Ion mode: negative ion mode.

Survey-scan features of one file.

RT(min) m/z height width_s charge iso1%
1.61 438.989 7.1e2 7 - -
1.61 290.984 2.5e2 9 - -
1.61 520.079 2.2e2 8 1 20
1.61 195.973 1.9e2 9 - -
1.61 600.030 1.5e2 4 - -
1.61 227.022 1.4e2 11 - -
1.61 1209.976 9.2e1 7 - -
1.62 721.055 1.3e2 5 - -
1.62 639.102 1.3e2 9 - -
1.62 260.017 1.1e2 6 - -
1.62 357.981 4.4e3 10 - -
1.62 361.046 4.0e2 9 - -
1.62 362.034 1.6e2 11 - -
1.63 475.941 1.2e2 10 - -
1.66 1129.010 5.4e2 11 - -
1.66 850.938 1.3e2 10 - -
1.67 1130.014 9.3e2 12 1 53
1.67 1100.057 1.2e2 12 - -
1.67 849.930 1.2e2 10 - -
1.67 868.946 1.0e2 11 - -
1.68 362.028 1.3e2 7 - -
1.68 759.012 1.1e2 13 - -
1.71 867.937 1.1e2 12 - -
1.72 769.969 1.1e3 13 1 27
1.72 741.022 3.0e2 12 1 28
1.72 739.039 2.9e2 13 1 26
1.73 690.012 2.4e2 10 1 26
1.74 1218.172 2.5e2 4 1 44
1.74 859.138 2.2e2 3 1 36
1.75 859.129 2.3e2 4 1 36
1.75 526.947 9.6e1 5 1 56
1.75 248.850 9.0e1 5 - -
1.77 990.205 9.1e1 4 - -
1.78 1075.320 1.3e2 2 - -
1.78 631.167 1.3e2 4 - -
1.79 1045.309 1.3e2 6 - -
1.83 927.276 1.8e2 3 - -
1.84 1208.365 1.1e2 6 - -
1.87 763.210 1.0e3 4 1 31
1.87 1207.365 1.9e2 4 - -
1.89 612.143 2.4e3 3 1 56
1.89 970.177 7.5e2 3 1 41
1.89 665.058 5.8e2 4 1 32
1.89 1223.296 5.0e2 3 1 47
1.89 664.054 4.6e2 3 - -
1.89 649.096 3.8e2 4 1 29
1.89 709.107 3.4e2 3 1 29
1.89 306.076 3.1e2 4 1 8
1.89 1277.207 1.8e2 2 - -
1.89 633.128 1.1e2 4 - -
1.90 631.167 2.0e2 3 1 24
1.91 1339.402 4.0e2 4 1 53
1.91 669.190 1.0e2 4 2 41
1.92 1059.328 1.8e2 3 - -
1.93 326.111 1.1e2 2 - -
1.95 911.243 9.4e1 4 - -
1.98 645.182 8.3e2 3 1 29
1.99 763.210 6.7e2 3 1 34
1.99 777.235 1.1e2 4 - -
2.00 450.050 2.5e2 3 - -
2.01 450.058 3.7e2 4 - -
2.02 647.198 7.1e2 3 1 30
2.02 520.076 1.4e2 2 - -
2.06 685.177 2.5e2 4 1 29
2.11 645.184 5.2e2 3 1 25
2.12 1323.407 1.9e2 3 - -
2.14 520.077 1.1e2 4 - -
2.19 340.125 1.9e2 4 - -
2.27 490.066 1.1e2 5 - -
2.28 643.108 1.8e2 2 1 29
2.29 767.074 1.1e2 3 - -
2.30 373.038 1.2e3 3 - -
2.30 374.037 1.0e3 3 - -
2.30 783.042 1.9e2 3 - -
2.30 470.959 1.0e2 3 - -
2.31 909.161 1.7e2 2 1 35
2.32 536.109 3.9e2 3 1 27
2.39 464.067 7.5e2 3 1 22
2.40 481.055 9.7e2 3 1 22
2.41 224.054 2.9e2 3 - -
2.43 208.060 2.1e2 3 1 16
2.44 736.101 2.4e2 2 - -
2.45 342.093 3.6e2 3 - -
2.45 343.090 2.0e2 3 1 22
2.45 357.086 1.4e2 4 - -
2.47 303.069 2.4e2 3 - -
2.47 573.123 1.1e2 5 - -
2.51 309.115 5.0e2 2 - -
2.55 309.064 1.7e2 2 - -
2.55 374.058 1.9e2 3 - -
2.56 164.069 1.7e2 3 - -
2.57 624.020 1.7e2 3 - -
2.58 813.064 5.5e2 3 1 31
2.58 485.986 4.1e2 3 1 17
2.58 837.036 1.4e2 3 - -
2.58 410.032 1.2e2 5 - -
2.58 958.143 1.2e2 3 1 39
2.58 866.990 1.1e2 3 - -
2.58 259.010 9.9e1 3 - -
2.59 407.030 2.2e3 3 - -
2.59 408.022 2.1e3 3 - -
2.59 463.047 3.8e2 3 - -
2.59 406.632 3.7e2 2 - -
2.59 865.975 3.6e2 3 - -
2.59 406.506 2.3e2 2 - -
2.59 1274.026 1.7e2 3 - -
2.59 835.046 1.6e2 3 - -
2.59 1276.029 1.4e2 2 - -
2.59 479.040 1.2e2 3 - -
2.59 1273.017 1.0e2 2 - -
2.60 851.014 1.6e2 4 1 40
2.60 504.949 1.5e2 4 - -
2.60 422.023 4.3e2 5 1 13
2.60 477.022 1.2e2 4 - -
2.66 341.091 2.8e2 2 - -
2.66 382.097 1.6e2 3 1 21
2.68 374.055 8.2e2 3 1 17
2.68 315.069 6.5e2 3 - -
2.68 358.026 1.3e2 22 - -
2.69 322.093 2.0e2 3 - -
2.71 421.132 1.1e2 4 - -
2.73 727.193 1.9e2 2 - -
2.77 138.054 2.7e2 3 1 11
2.83 572.081 2.2e2 2 - -
2.84 555.170 1.9e2 5 1 21
2.84 404.002 1.3e2 3 - -
2.87 479.085 9.0e2 3 - -
2.87 480.083 8.1e2 3 1 18
2.87 414.088 1.3e2 3 - -
2.88 197.044 9.3e1 3 - -
2.88 353.099 1.7e2 4 1 23
2.91 385.115 1.3e2 4 - -
2.95 569.184 1.4e2 3 - -
2.96 728.187 1.6e2 5 1 43
2.97 727.190 7.0e2 3 1 34
2.98 386.057 3.5e2 3 - -
2.99 472.145 1.1e2 3 1 26
3.01 355.105 1.4e2 3 - -
3.09 408.039 1.4e2 2 - -
3.13 420.042 9.8e2 3 1 19
3.13 436.039 3.4e2 3 - -
3.14 508.095 5.3e2 3 1 22
3.14 383.102 1.4e2 3 - -
3.16 324.137 3.4e2 3 1 28
3.16 700.188 3.0e2 2 - -
3.16 671.232 9.9e1 3 - -
3.20 624.038 4.7e2 3 1 64
3.20 384.979 2.0e2 3 - -
3.20 595.089 1.4e2 3 - -
3.20 108.020 1.0e2 3 - -
3.21 286.064 4.5e2 3 - -
3.21 153.017 2.3e2 3 - -
3.21 152.009 1.8e2 3 - -
3.22 371.099 1.4e2 2 1 18
3.23 203.082 1.5e2 2 - -
3.29 388.075 2.0e2 4 - -
3.31 551.173 3.9e2 3 1 30
3.36 165.055 1.1e2 2 - -
3.37 591.022 1.6e2 3 - -
3.37 1038.126 1.5e2 3 - -
3.37 495.093 4.6e2 4 - -
3.37 993.076 3.0e2 4 - -
3.37 492.623 1.8e2 2 - -
3.37 1486.197 1.2e2 4 1 140
3.37 995.077 1.1e2 3 - -
3.38 492.054 6.0e3 2 - -
3.38 447.004 5.5e3 3 - -
3.38 493.085 4.3e3 2 - -
3.38 940.159 2.4e3 3 1 36
3.38 492.770 1.3e3 2 - -
3.38 428.103 8.8e2 3 1 24
3.38 572.059 8.8e2 3 1 21
3.38 985.215 5.3e2 3 1 40
3.38 527.009 4.9e2 3 - -
3.38 860.208 4.8e2 3 1 39
3.38 1442.150 2.6e2 3 1 77
3.38 1489.198 1.3e2 2 1 50
3.38 1433.281 9.2e1 3 - -
3.39 447.690 1.8e3 3 - -
3.39 895.113 1.0e3 3 1 37
3.39 815.154 1.0e3 3 1 37
3.39 450.043 4.6e2 4 - -
3.39 479.044 3.3e2 5 - -
3.39 1020.117 2.3e2 2 - -
3.39 1441.142 1.7e2 3 - -
3.39 290.984 1.7e2 3 - -
3.39 1388.229 1.6e2 2 - -
3.39 241.002 1.5e2 3 - -
3.39 529.007 9.6e1 4 - -
3.40 447.549 9.8e2 3 - -
3.40 527.013 5.9e2 5 - -
3.40 388.071 4.1e2 3 1 15
3.40 1024.174 2.2e2 3 - -
3.40 259.012 1.9e2 4 - -
3.40 1397.104 1.5e2 3 1 70
3.40 927.108 1.5e2 2 - -
3.40 274.988 9.0e1 3 - -
3.41 948.028 4.0e2 4 1 40
3.41 917.100 1.9e2 3 1 34
3.41 463.050 1.5e2 5 1 25
3.42 545.977 1.1e2 3 - -
3.42 451.049 2.2e2 8 - -
3.43 137.021 3.1e2 3 - -
3.43 417.101 1.1e2 3 - -
3.44 223.057 8.9e2 3 - -
3.44 385.113 3.8e2 3 1 21
3.44 537.196 2.4e2 3 1 31
3.44 224.065 1.2e2 2 - -
3.44 208.038 9.5e1 3 - -
3.44 299.077 9.4e1 3 - -
3.46 478.086 1.2e2 3 - -
3.52 389.076 1.6e2 2 - -
3.52 390.071 1.2e2 2 - -
3.53 247.061 2.5e2 3 1 16
3.54 446.115 3.8e2 3 - -
3.54 624.146 9.4e1 4 - -
3.56 755.203 5.3e2 3 1 36
3.56 455.096 1.1e2 8 - -
3.57 277.118 1.4e2 4 - -
3.59 323.132 9.5e1 3 - -
3.59 496.058 1.0e2 4 - -
3.59 275.150 9.0e1 3 - -
3.68 521.199 3.0e2 3 1 36
3.68 683.252 1.8e2 3 - -
3.69 385.116 1.5e2 3 - -
3.70 508.096 6.5e2 3 - -
3.70 247.059 3.4e2 3 - -
3.70 510.095 1.3e2 3 - -
3.70 455.107 1.3e2 3 - -
3.72 351.120 9.0e1 3 - -
3.74 1133.311 2.3e2 3 1 46
3.74 223.060 2.1e2 4 1 15
3.74 837.173 2.0e2 3 - -
3.74 501.126 1.6e2 3 - -
3.74 792.112 1.5e2 3 - -
3.75 740.205 3.1e3 3 1 28
3.75 838.133 3.0e2 4 - -
3.75 839.136 2.8e2 3 1 35
3.75 775.187 1.9e2 4 - -
3.75 1241.337 1.2e2 3 - -
3.75 857.142 9.8e1 3 - -
3.75 1085.301 5.6e2 2 1 55
3.79 514.162 9.1e1 2 - -
3.80 434.061 2.7e2 3 - -
3.80 450.055 1.7e2 3 - -
3.81 583.200 1.6e2 2 - -
3.81 375.147 1.3e2 3 - -
3.81 365.147 1.3e2 3 - -
3.81 466.083 9.1e1 3 - -
3.82 310.094 1.2e2 2 - -
3.83 367.105 9.4e1 4 - -
3.84 385.088 5.3e3 3 - -
3.84 386.109 2.2e3 3 - -
3.84 205.041 1.7e3 3 - -
3.84 223.054 1.5e3 3 - -
3.84 771.229 1.5e3 2 - -
3.84 247.058 8.6e2 3 - -
3.84 1210.273 7.5e2 3 1 101
3.84 824.147 7.1e2 4 1 57
3.84 387.122 5.1e2 4 - -
3.84 190.023 4.7e2 3 1 15
3.84 871.161 3.9e2 4 1 47
3.84 206.055 3.7e2 4 1 18
3.84 265.071 3.4e2 4 1 15
3.84 325.093 3.1e2 4 1 19
3.84 769.216 3.0e2 3 - -
3.84 164.045 2.9e2 4 - -
3.84 421.092 2.4e2 3 - -
3.84 1596.398 2.3e2 2 1 77
3.84 1158.358 2.3e2 2 - -
3.84 773.244 1.9e2 2 - -
3.84 295.081 1.6e2 3 - -
3.84 248.065 1.6e2 3 - -
3.84 770.230 1.5e2 4 - -
3.84 795.193 1.3e2 4 1 44
3.84 807.214 1.3e2 3 - -
3.84 483.087 1.1e2 2 - -
3.84 221.080 1.1e2 4 - -
3.84 385.579 9.9e1 2 - -
3.84 860.126 9.4e1 4 - -
3.84 861.141 9.0e1 4 - -
3.85 427.106 1.4e2 3 1 29
3.85 607.165 1.4e2 5 1 36
3.85 809.202 1.0e2 2 - -
3.86 551.175 6.2e2 5 1 30
3.86 530.038 3.1e2 5 - -
3.86 224.064 2.7e2 4 - -
3.86 531.039 2.0e2 5 - -
3.86 581.185 1.7e2 3 1 30
3.87 431.189 2.4e2 2 - -
3.87 593.149 1.8e2 3 1 41
3.87 419.128 1.2e2 2 - -
3.88 468.150 4.1e2 3 - -
3.88 700.229 2.3e2 2 - -
3.89 232.071 3.1e2 3 - -
3.90 233.072 1.9e2 3 - -
3.90 946.215 1.8e2 3 1 46
3.91 480.069 2.9e2 4 - -
3.92 479.055 2.7e3 4 - -
3.92 955.135 4.9e2 3 1 40
3.92 477.716 4.5e2 2 - -
3.92 875.171 4.1e2 3 1 37
3.92 1008.050 4.0e2 3 1 40
3.92 575.982 2.3e2 4 - -
3.92 477.577 2.3e2 2 - -
3.92 557.019 1.9e2 2 - -
3.92 977.122 1.7e2 3 1 47
3.92 993.085 1.2e2 3 - -
3.92 873.161 5.7e2 3 - -
3.92 861.170 4.2e2 3 1 48
3.92 509.056 3.9e2 4 - -
3.92 493.059 3.2e2 4 1 20
3.92 711.108 1.3e2 3 1 35
3.93 879.184 1.1e2 4 - -
3.94 506.117 6.7e2 3 1 23
3.94 492.099 1.2e2 5 - -
3.95 481.060 3.2e2 7 - -
3.95 1029.253 1.3e2 2 1 41
3.96 389.122 3.8e2 3 1 20
3.96 193.051 1.1e2 3 - -
3.96 552.179 9.7e1 3 - -
3.96 341.104 9.2e1 4 - -
3.97 577.153 2.1e2 3 - -
3.97 549.082 9.2e1 3 - -
3.98 386.115 7.7e2 3 1 21
3.98 205.046 7.6e2 3 - -
3.98 223.058 7.1e2 4 - -
3.98 609.142 6.1e2 4 1 29
3.98 247.060 3.4e2 4 1 17
3.98 825.154 2.7e2 2 1 45
3.98 484.030 2.0e2 3 - -
3.98 190.025 1.8e2 3 - -
3.98 265.070 1.3e2 3 - -
3.98 206.055 1.2e2 3 - -
3.98 224.065 1.1e2 3 - -
3.98 325.092 1.1e2 5 - -
3.99 519.184 7.3e2 3 1 30
3.99 681.237 6.7e2 3 1 32
3.99 357.134 2.3e2 4 - -
3.99 265.074 1.2e2 5 - -
4.00 769.214 9.9e1 5 1 29
4.01 667.186 1.7e2 4 1 38
4.02 492.106 1.6e2 4 - -
4.02 421.165 1.1e2 3 - -
4.02 836.363 1.0e2 3 - -
4.03 431.191 5.5e2 3 1 19
4.03 352.104 1.8e2 3 - -
4.03 484.103 1.2e2 3 - -
4.03 485.109 9.0e1 4 - -
4.03 386.189 9.0e1 2 - -
4.03 193.050 1.7e2 3 - -
4.04 369.078 1.3e3 4 - -
4.04 975.370 1.9e2 4 1 36
4.05 505.170 3.8e2 3 1 32
4.05 370.086 2.8e2 4 - -
4.10 755.201 1.7e2 5 1 44
4.11 469.080 1.2e2 2 1 35
4.12 533.167 1.2e2 3 - -
4.13 535.190 1.4e2 4 - -
4.14 593.150 1.9e2 4 - -
4.14 551.177 1.1e2 9 - -
4.15 825.243 5.5e2 3 1 36
4.15 1341.338 2.6e2 3 1 71
4.15 648.158 2.1e2 4 2 62
4.17 369.080 5.7e2 3 1 21
4.17 460.128 3.8e2 3 - -
4.17 352.102 3.3e2 3 1 20
4.19 659.122 1.2e2 4 1 36
4.19 209.045 1.4e2 3 - -
4.21 769.208 9.0e1 3 1 44
4.25 693.068 1.2e2 4 - -
4.25 389.126 1.1e2 6 - -
4.25 518.165 1.0e2 4 - -
4.26 593.138 5.6e3 3 - -
4.26 594.152 1.8e3 4 1 25
4.26 1187.316 1.9e2 3 1 55
4.26 692.073 1.4e2 4 - -
4.26 646.061 1.0e2 3 - -
4.27 915.276 6.4e2 4 1 48
4.27 968.194 1.6e2 4 - -
4.27 277.127 1.5e2 4 - -
4.27 402.086 1.0e2 3 - -
4.28 915.282 6.9e2 5 1 44
4.28 235.116 4.2e2 3 - -
4.29 696.153 7.4e2 3 1 50
4.29 667.200 2.6e2 3 - -
4.29 420.035 2.6e2 5 1 44
4.29 610.156 1.9e2 3 - -
4.29 445.985 1.8e2 4 - -
4.29 101.024 1.3e2 4 - -
4.29 359.986 1.1e2 3 - -
4.30 447.986 1.1e2 4 - -
4.32 581.191 1.1e2 3 1 33
4.33 535.190 3.8e2 3 1 32
4.35 623.163 9.5e1 3 - -
4.36 739.206 9.1e1 4 - -
4.37 753.221 1.0e3 3 1 36
4.37 591.171 2.0e2 4 1 36
4.39 385.186 4.0e2 3 1 20
4.39 530.109 1.7e2 4 1 32
